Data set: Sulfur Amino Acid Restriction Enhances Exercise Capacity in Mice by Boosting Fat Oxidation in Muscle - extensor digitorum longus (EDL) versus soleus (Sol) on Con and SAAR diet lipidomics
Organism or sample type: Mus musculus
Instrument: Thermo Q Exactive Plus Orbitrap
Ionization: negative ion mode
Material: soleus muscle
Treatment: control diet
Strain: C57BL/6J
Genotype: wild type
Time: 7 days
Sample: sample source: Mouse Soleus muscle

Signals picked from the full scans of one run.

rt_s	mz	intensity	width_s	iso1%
924	553.405	1.4e5	8	-
924	629.573	1.3e5	18	-
925	677.435	8.4e5	10	56
925	749.559	8.0e5	26	-
925	647.635	4.9e5	10	50
925	885.643	1.9e5	10	-
925	832.503	1.9e5	12	-
925	813.541	1.3e5	10	-
927	832.548	6.7e5	13	53
927	840.621	6.7e5	50	-
927	808.545	2.9e5	21	-
928	826.557	6.7e5	11	47
928	729.559	3.9e5	22	-
928	609.559	2.8e5	10	-
928	884.638	2.1e5	13	-
928	282.280	1.5e5	8	-
930	678.530	1.1e6	11	43
930	747.520	9.3e5	11	54
930	610.542	9.1e5	8	37
930	529.426	8.9e5	8	40
930	763.716	3.4e5	21	67
930	653.527	3.2e5	8	-
930	820.776	2.8e5	8	52
930	848.811	2.0e5	8	57
930	686.570	1.9e5	35	50
930	986.770	1.8e5	10	-
930	668.548	1.8e5	7	-
930	654.570	1.6e5	8	-
930	647.575	1.4e5	10	-
931	714.545	1.0e6	11	44
931	932.317	8.5e5	11	43
931	650.553	1.4e5	7	-
932	954.642	2.7e5	14	59
934	876.574	7.5e5	12	41
934	699.520	6.6e5	10	-
934	627.304	5.6e5	8	48
934	567.282	4.3e5	8	51
934	799.565	2.3e5	10	-
934	848.592	2.1e5	14	-
934	521.494	1.5e5	43	-
934	637.504	1.3e5	11	-
934	775.862	1.3e5	18	-
935	806.628	9.4e5	11	51
935	517.405	8.5e5	13	39
935	599.490	3.5e5	11	-
935	940.565	1.6e5	8	62
937	748.387	6.0e5	10	-
937	773.535	4.9e5	10	-
937	719.530	3.5e5	10	-
937	841.628	2.9e5	248	-
937	939.679	1.7e5	13	59
937	861.538	1.4e5	7	-
938	701.614	6.7e5	24	31
938	263.950	4.9e5	10	-
938	481.426	3.7e5	11	-
938	201.802	2.5e5	11	-
938	839.559	2.0e5	18	-
938	265.947	1.6e5	10	-
938	219.845	1.4e5	6	-
939	377.086	1.1e6	7	-
939	866.673	9.9e5	11	51
939	672.487	9.1e5	10	37
939	922.651	9.1e5	19	54
939	869.645	6.0e5	7	-
939	404.105	6.0e5	7	-
939	722.504	6.0e5	7	-
939	695.484	5.9e5	7	51
939	725.560	5.1e5	19	-
939	864.577	4.7e5	28	69
939	309.102	4.6e5	14	-
939	257.819	3.7e5	6	-
939	872.546	3.7e5	14	58
939	979.700	3.7e5	6	-
939	733.565	3.6e5	15	54
939	782.568	3.4e5	8	-
939	852.574	3.4e5	8	-
939	997.763	3.1e5	14	72
939	995.788	3.1e5	10	59
939	255.822	3.0e5	7	-
939	490.302	3.0e5	8	-
939	699.476	2.7e5	4	-
939	659.551	2.1e5	18	-
939	698.606	2.0e5	35	-
939	721.509	1.9e5	6	-
939	761.922	1.9e5	14	-
939	835.300	1.8e5	8	-
939	981.769	1.7e5	7	-
939	696.613	1.7e5	11	-
941	691.556	9.9e5	14	54
941	645.469	9.4e5	7	48
941	678.497	9.2e5	8	42
941	900.573	8.6e5	8	53
941	411.158	8.0e5	8	-
941	669.514	7.7e5	7	35
941	764.561	7.4e5	12	55
941	836.638	6.5e5	7	60
941	309.174	5.9e5	10	-
941	675.561	5.6e5	7	51
941	774.637	5.6e5	17	33
941	834.527	5.2e5	14	42
941	337.236	4.5e5	8	-
941	245.103	4.2e5	11	-
941	749.704	4.2e5	13	-
941	353.201	4.1e5	8	-
941	365.268	4.1e5	10	-
941	804.615	4.1e5	15	59
941	628.481	4.0e5	8	-
941	899.658	3.9e5	12	-
941	491.484	3.9e5	11	-
941	671.491	3.8e5	7	-
941	717.573	3.7e5	13	-
941	436.206	3.6e5	10	-
941	463.284	3.4e5	10	-
941	740.561	3.3e5	11	-
941	379.083	3.3e5	6	-
941	243.124	3.3e5	13	-
941	732.558	3.2e5	8	-
941	397.227	3.2e5	7	-
941	201.077	3.1e5	8	-
941	877.704	3.0e5	8	62
941	413.155	2.9e5	6	-
941	701.517	2.8e5	8	-
941	315.181	2.7e5	11	-
941	644.473	2.6e5	6	-
941	257.103	2.6e5	11	-
941	982.719	2.5e5	7	-
941	345.156	2.4e5	13	-
941	202.903	2.4e5	10	-
941	287.114	2.4e5	13	-
941	315.145	2.4e5	10	-
941	981.711	2.3e5	7	-
941	279.163	2.3e5	11	-
941	791.636	2.3e5	22	-
941	287.150	2.2e5	10	-
941	337.206	2.1e5	7	-
941	794.688	1.9e5	11	-
941	834.565	1.9e5	10	-
941	331.140	1.9e5	10	-
941	664.633	1.8e5	11	-
941	956.707	1.8e5	14	-
941	301.166	1.7e5	10	-
941	671.584	1.7e5	49	-
941	301.129	1.7e5	13	-
941	979.747	1.7e5	8	-
941	285.134	1.6e5	17	-
941	255.088	1.6e5	15	-
941	747.719	1.5e5	25	-
941	255.124	1.5e5	10	-
941	341.161	1.4e5	13	-
941	357.156	1.4e5	10	-
942	499.308	1.0e6	8	31
942	242.176	8.4e5	8	-
942	341.109	8.3e5	8	-
942	615.443	8.3e5	7	42
942	832.641	7.2e5	11	-
942	771.630	7.2e5	8	71
942	745.609	6.9e5	11	-
942	862.647	6.3e5	18	58
942	333.156	4.9e5	11	-
942	215.093	4.8e5	11	-
942	285.207	4.7e5	11	-
942	571.498	4.5e5	14	38
942	249.150	4.5e5	10	-
942	236.105	4.5e5	19	-
942	201.113	4.0e5	10	-
942	886.699	3.9e5	7	-
942	243.160	3.8e5	11	-
942	452.094	3.7e5	7	-
942	294.179	3.6e5	15	-
942	229.145	3.5e5	10	-
942	229.108	3.5e5	10	-
942	473.283	3.5e5	248	-
942	626.530	3.5e5	6	-
942	830.629	3.4e5	10	-
942	215.129	3.3e5	11	-
942	257.140	3.3e5	13	-
942	259.119	3.2e5	11	-
942	955.845	3.2e5	7	82
942	691.662	3.2e5	11	-
942	231.087	3.1e5	11	-
942	870.564	2.9e5	7	-
942	454.091	2.9e5	7	-
942	271.119	2.9e5	11	-
942	281.176	2.7e5	10	-
942	728.642	2.7e5	33	-
942	227.093	2.6e5	11	-
942	313.239	2.6e5	13	-
942	808.280	2.5e5	10	-
942	329.161	2.5e5	13	-
942	241.108	2.4e5	13	-
942	677.680	2.4e5	7	-
942	463.377	2.4e5	6	-
942	983.877	2.4e5	7	-
942	201.904	2.4e5	10	-
942	973.811	2.3e5	8	-
942	273.098	2.3e5	13	-
942	693.678	2.2e5	6	-
942	661.650	2.1e5	14	-
942	271.155	2.1e5	8	-
942	227.129	2.1e5	10	-
